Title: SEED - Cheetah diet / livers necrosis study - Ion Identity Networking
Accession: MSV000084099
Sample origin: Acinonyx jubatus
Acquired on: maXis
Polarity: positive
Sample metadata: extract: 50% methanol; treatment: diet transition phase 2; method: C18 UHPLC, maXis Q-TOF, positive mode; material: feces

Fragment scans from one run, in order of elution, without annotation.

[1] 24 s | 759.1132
622.0287,100 121.0646,35 138.0914,16 623.0322,15 122.0672,4
176.0656,3 540.0026,3 624.0352,2

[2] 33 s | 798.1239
160.0757,100 177.1030,92 161.0792,20 178.1047,13 622.0201,5
132.0805,3 142.0680,2 130.0652,2

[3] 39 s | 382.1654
202.0391,100 184.0285,98 220.0491,36 283.0971,18 156.0335,10
84.9597,8 174.0438,7 203.0422,7 185.0312,5 301.1081,5
138.0230,4 255.1011,4 221.0526,3 192.0539,3 284.0974,2

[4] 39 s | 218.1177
122.0575,100 137.0594,78 156.0339,38 146.0649,35 138.0235,25
174.0446,18 128.0555,14 119.0492,10 100.0753,9 192.0541,9
82.0646,6 140.0699,6 172.0021,5 130.0668,4 158.0599,3
138.0592,3 84.9592,3 178.0891,2 173.0103,2 137.1677,2
184.0276,2 175.0477,2 139.0579,2 157.0756,2

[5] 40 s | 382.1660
202.0388,100 184.0278,79 220.0506,24 283.0954,16 138.0239,9
203.0430,8 156.0343,6 301.1047,6 84.9582,5 185.0310,4
221.0535,4 174.0470,3 192.0563,3 100.0758,3 273.1175,2

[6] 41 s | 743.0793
644.0084,100 122.0573,18 645.0154,15 646.0148,3

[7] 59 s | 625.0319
622.0288,100 623.0317,17 540.0071,12 477.9895,4 558.0181,4
475.9940,3 393.9694,2 455.9879,2

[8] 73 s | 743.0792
644.0109,100 622.0315,20 645.0079,15 122.0572,11 646.0294,5
122.0968,5 705.9906,4

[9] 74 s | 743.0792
644.0090,100 122.0575,21 645.0104,16 622.0301,14 623.0391,5
122.0977,4

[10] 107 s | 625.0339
622.0288,100 623.0323,17 540.0068,11 477.9902,4 558.0183,4
393.9720,3 475.9950,3

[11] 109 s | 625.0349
622.0289,100 623.0318,19 540.0062,11 477.9891,4 558.0166,4
475.9959,2 393.9710,2

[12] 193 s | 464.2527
464.2535,100 136.0759,12 120.0820,12 86.0955,9 281.0954,8
104.0526,7 110.0699,7 316.2006,6 193.0962,6 102.0550,6
129.0981,5 185.1251,5 294.1464,5 310.1760,5 197.1272,5
157.1233,4

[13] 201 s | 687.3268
293.0967,100 206.1181,37 294.1013,29 159.0585,24 234.1149,24
392.1628,20 267.1176,16 104.0518,15 231.1686,14 523.2586,14
162.0560,11 288.1440,11 261.1233,10 189.0717,9 268.1161,8
173.0902,8 211.1445,7 222.0956,7 132.0993,7 622.0245,6
295.0890,6 541.2676,6 457.2200,5 260.1467,5 335.1952,5
683.3216,5 193.0972,4 203.1165,4

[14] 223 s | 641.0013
181.0499,100 209.0813,33 167.0705,22 602.0250,15 185.1291,12
182.0535,12 242.1500,11 298.2126,9 426.2672,9 157.1334,7
412.2499,6 210.0830,5 345.2119,4 327.2051,4 228.1364,4
177.0550,4 153.0534,3 86.0968,3 310.1781,3 603.0308,3
458.2949,3 497.3482,3 118.0864,3 299.1754,2 200.1410,2
183.0541,2 228.1720,2 243.1563,2

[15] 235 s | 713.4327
213.1608,100 326.2445,60 185.1659,50 501.2781,33 501.7807,20
86.0961,15 226.1178,14 214.1627,13 198.1284,11 327.2469,9
515.3334,9 502.2802,9 340.1612,8 175.1191,8 551.3145,7
662.3948,6 492.7658,6 416.2614,6 586.2911,6 70.0630,6
227.1729,6 281.2196,6 425.3094,6 317.1994,5 397.3200,5

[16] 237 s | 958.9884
430.2302,100 313.1508,23 431.2337,22 295.1402,16 246.1448,14
216.0994,12 262.1181,11 375.2040,11 229.1178,10 412.2170,10
333.1746,10 543.3148,9 758.4056,8 228.1370,7 296.1444,6
413.2076,6 446.2440,5 101.0708,5 234.1283,5 247.1495,5
70.0660,4 316.1598,4 329.1787,3 430.1646,3 414.2040,3
337.1068,3 503.2559,3 120.0822,2

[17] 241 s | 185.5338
174.0254,100 165.0203,56 156.0144,40 147.0101,39 152.0633,22
183.0308,20 118.0417,16 153.0694,12 181.0632,11 84.9588,10
175.0257,8 137.0256,7 160.0292,7 142.0209,5 155.0468,5
182.0691,5 165.0682,4

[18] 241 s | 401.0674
255.0647,100 329.0333,44 274.0388,39 311.0239,28 293.0141,25
283.0416,24 225.0434,14 256.0692,10 248.0948,9 347.0421,9
330.0300,9 265.0162,8 312.0350,8 294.0160,8 105.0706,7
190.0242,6 207.0362,6 292.0867,6 174.0245,5 305.1087,5

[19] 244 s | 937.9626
841.4161,100 842.4149,41 229.0941,23 343.1342,15 937.9553,12
843.4186,11 326.1131,10 917.4097,10 212.0662,7 674.2950,6
479.2315,6 691.3817,6 825.3929,6 421.2155,6 212.0955,5
744.3759,5 918.4207,5 309.0773,4 935.3896,4 314.1478,4
564.3224,4 592.3128,4 929.4482,4 440.1817,4 820.3923,4
331.1749,4 184.0752,4 559.2244,4

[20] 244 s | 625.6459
622.0287,100 623.0311,61 540.0061,18 624.0341,11 477.9886,8
541.0085,6 558.0181,6 393.9688,6 475.9937,5 455.9872,3
415.9712,3 331.9551,3 413.9759,2 351.9608,2 559.0164,2

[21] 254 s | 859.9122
685.3143,100 686.3181,30 687.3217,10 229.0928,10 588.2599,8
452.2140,7 147.0753,7 592.3077,6 343.1336,6 234.1079,6
355.1620,5 323.1737,5 539.2361,4 668.2864,4 674.2918,4
784.3817,4 184.0732,4 644.0088,3 126.0546,3 564.3123,3
787.3271,3 451.2329,3 442.2046,3 688.3426,3 345.1448,3
804.3354,3 226.1189,3 511.2533,3

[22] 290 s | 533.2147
142.9386,100 413.2655,21 533.2116,14 417.2395,9 414.2690,8
160.9503,6 435.2468,5 418.2384,4 144.9363,4 531.2205,3
399.2301,3 355.2725,3

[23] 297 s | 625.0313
622.0286,100 623.0317,18 540.0065,11 477.9902,4 558.0161,4
475.9949,3 393.9717,2

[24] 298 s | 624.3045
622.0285,100 540.0052,10 477.9895,4 558.0156,3

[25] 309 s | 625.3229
622.0286,100 623.0315,27 540.0058,12 477.9896,5 558.0167,4
393.9715,3 475.9938,2 455.9886,2 541.0080,2

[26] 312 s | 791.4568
791.4581,100 791.3591,6 791.2833,2

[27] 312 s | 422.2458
130.0654,100 168.1011,41 180.1008,25 404.2091,13 131.0675,11
169.1049,7 404.7179,6 159.1200,5 170.9995,5 145.1018,5
108.0796,5 107.0850,4 149.1279,4 293.1910,4 119.0900,4
158.9966,3 309.0523,3 177.0104,3

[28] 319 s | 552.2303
511.2054,100 413.2368,82 529.2125,80 493.1916,79 395.2261,70
431.2484,30 512.2108,28 547.2240,24 530.2137,23 494.1955,21
414.2367,20 396.2296,19 432.2509,14 415.2388,9 495.1882,9
531.2144,8 513.2053,7 161.1308,7 397.2328,6 147.1219,6
201.1660,5 449.2618,5 215.1827,5 511.1479,5 166.0868,5
357.2758,4 548.2233,4 175.1487,4

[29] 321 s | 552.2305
511.2048,100 413.2386,91 529.2159,87 395.2260,77 493.1934,66
431.2465,43 512.2071,29 494.1962,23 414.2406,22 530.2187,20
396.2296,19 547.2238,18 432.2525,15 513.2073,11 531.2140,9
548.2347,8 357.2790,8 107.0873,7 495.2083,6 449.2575,5
319.1604,5 358.2747,4 215.1804,4 496.1931,4 399.1106,3
450.2578,3 475.1879,3 393.2103,3

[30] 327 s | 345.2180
285.1961,100 284.2008,50 146.0592,38 345.2182,28 219.0781,27
286.2008,26 147.0572,22 161.0715,20 187.0874,16 205.0603,15
206.0698,14 184.0769,13 172.0412,12 216.0652,11 207.0741,11
162.0576,11 170.0569,10 185.0747,8 199.0868,7 282.1867,7
158.0593,7 327.2051,7 105.0709,6 201.0957,5 160.0659,5
198.0544,5 201.0659,5 118.0630,5

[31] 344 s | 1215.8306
820.5121,100 435.2495,96 825.5249,94 821.5192,84 819.5081,73
826.5297,48 822.5229,43 436.2517,24 823.5166,20 827.5310,17
824.5131,9 838.5269,6 413.2684,5 837.5203,4 805.5176,4
828.5435,3 839.5227,2 806.5289,2 1212.8074,2 1211.7950,2

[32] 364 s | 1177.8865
357.2800,100 358.2832,30 375.2902,21 785.5931,17 786.5970,9
339.2695,7 376.2936,6 359.2863,4 767.5832,3 787.6003,2
393.3006,2

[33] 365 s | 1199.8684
415.2828,100 416.2864,26 807.5746,19 433.2934,14 413.2672,11
808.5786,10 417.2892,4 434.2971,3 414.2706,3 809.5815,3

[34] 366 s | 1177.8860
357.2799,100 358.2832,26 375.2902,17 785.5928,12 786.5969,6
339.2695,6 376.2941,5 359.2864,3 767.5828,2

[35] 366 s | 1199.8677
415.2827,100 413.2675,48 416.2866,26 807.5748,16 433.2939,14
414.2703,13 808.5782,8 417.2901,4 434.2968,4 809.5819,2

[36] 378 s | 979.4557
933.4516,100 917.4863,54 934.4582,51 918.4935,32 891.4452,30
435.0816,19 417.0721,18 477.0941,17 243.0162,16 892.4478,16
919.4899,13 979.4595,13 935.4630,12 315.0398,11 345.0474,9
893.4561,8 261.0291,8 936.4603,7 393.0632,7 273.0255,6
977.4578,6 358.0565,5 285.0280,5 357.0473,5 304.0358,4
459.0762,4 573.3475,4

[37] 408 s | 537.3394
537.3419,100 425.2120,4

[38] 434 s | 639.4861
357.2322,100 339.2212,90 375.2422,45 639.4868,31 358.2352,21
321.2102,20 340.2261,18 376.2455,12 322.2143,4 359.2374,3

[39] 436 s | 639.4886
357.2312,100 339.2237,73 375.2458,21 321.2133,17 358.2374,15
340.2258,13 345.2344,12 283.2698,6 323.2599,5 376.2438,5
322.2155,5 341.2251,4

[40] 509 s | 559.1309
559.1306,100 357.0627,8 223.0619,8 356.0731,6 287.0120,6
301.0614,5 355.0662,4 299.0602,3 225.0623,3 184.8878,3
283.0563,3 73.0458,3 281.0478,3 286.0102,2 226.0437,2

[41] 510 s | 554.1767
223.0644,100 355.0695,86 551.6312,80 225.0433,53 299.0608,48
285.0101,33 552.6343,28 281.0502,25 356.0710,25 199.1328,22
311.2973,21 73.0477,18 300.0632,17 550.6290,16 207.0316,15
371.0995,15 224.0654,14 286.0105,14 357.0699,13 373.0951,11
266.9966,11 226.0455,10 372.1015,9 282.0549,9 358.0669,8
359.0245,8 287.0026,7 227.0374,7

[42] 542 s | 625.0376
622.0284,100 623.0312,17 540.0066,10 477.9886,3 558.0173,3
475.9939,2

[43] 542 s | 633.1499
633.1494,100 357.0678,12 355.0724,6 285.0096,5 223.0641,5
356.0729,5 299.0610,4 224.0630,4 73.0473,4 287.0053,3
301.0573,3 358.0730,3 225.0601,3 268.9957,3 373.0992,3
300.0573,2 286.0090,2 283.0485,2 374.0940,2 361.0312,2
227.0435,2 372.1079,2 359.0660,2 207.0368,2 297.0840,1
371.1012,1 282.0510,1 311.2953,1

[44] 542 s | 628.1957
355.0697,100 223.0641,43 285.0101,32 299.0627,29 356.0718,27
357.0680,21 371.0993,20 225.0436,18 267.0004,17 359.0312,15
281.0512,15 341.0187,14 224.0641,10 372.1036,9 300.0636,9
297.0813,9 286.0100,8 429.0923,8 149.0450,7 301.0630,7
267.9985,6 373.0948,6 287.0087,6 360.0302,5 207.0331,5
361.0297,4 73.0474,4 625.0330,4

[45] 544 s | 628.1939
355.0704,100 223.0640,54 356.0715,47 285.0091,40 299.0634,36
357.0682,28 225.0445,22 371.0996,21 281.0503,21 266.9983,19
341.0266,16 359.0315,16 625.0352,13 300.0602,11 286.0121,11
91.0581,10 372.1020,9 224.0659,8 297.0834,8 73.0482,7
429.0941,7 430.0891,7 207.0329,6 301.0638,6 226.0438,6
342.0218,6 283.0290,6 358.0676,6

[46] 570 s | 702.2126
355.0709,100 356.0709,36 359.0283,32 371.1021,32 429.0887,26
299.0658,26 223.0650,25 285.0085,19 341.0186,18 357.0709,16
281.0515,16 225.0437,12 297.0818,12 266.9981,12 361.0256,10
373.0974,9 300.0637,9 372.1067,8 224.0646,7 207.0313,6
445.1259,6 360.0312,6 431.0783,6 430.0877,6 342.0126,5
301.0623,5 149.0441,5 283.0498,3

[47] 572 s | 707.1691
707.1678,100 357.0693,9 355.0713,7 356.0704,6 223.0644,5
359.0286,5 301.0584,4 299.0615,4 361.0302,4 300.0614,3
281.0511,3 225.0603,2 358.0661,2 285.0134,2 360.0310,2
373.1030,2 287.0099,2 149.0435,2 431.0861,2 429.0865,2
224.0655,2 297.0841,2 371.1053,1 372.1024,1 282.0503,1
432.0808,1 267.0008,1 343.0121,1

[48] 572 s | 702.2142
355.0699,100 223.0644,46 356.0706,38 299.0636,36 359.0280,35
371.1020,25 285.0090,25 429.0897,24 281.0518,21 357.0649,21
225.0437,20 360.0269,15 341.0186,15 297.0821,13 430.0877,13
267.0016,11 300.0646,10 372.1017,10 149.0448,10 445.1173,10
342.0219,9 431.0888,9 167.0562,8 361.0242,7 224.0638,7
207.0302,6 301.0633,6 373.0912,5

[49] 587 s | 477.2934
253.0418,100 309.1061,58 365.1683,35 147.1161,11 177.0111,10
184.8918,10 254.0433,10 366.1735,8 91.0530,8 271.0503,7
310.1081,6 475.3338,6 311.1161,5 307.1006,5

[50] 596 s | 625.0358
622.0288,100 623.0310,18 540.0059,12 477.9896,5 558.0162,4
475.9958,3 393.9716,3 455.9885,2

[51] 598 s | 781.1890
781.1882,100 355.0709,19 357.0692,18 356.0700,14 299.0640,9
373.0998,7 359.0280,6 371.1028,6 285.0100,5 431.0903,5
281.0500,5 372.1044,4 361.0250,4 429.0880,4 360.0299,4
358.0695,4 223.0623,4 301.0601,4 149.0463,4 225.0453,3
430.0893,3 341.0184,3 343.0176,3 287.0108,2 362.0282,2
447.1152,2 446.1176,2 297.0807,2
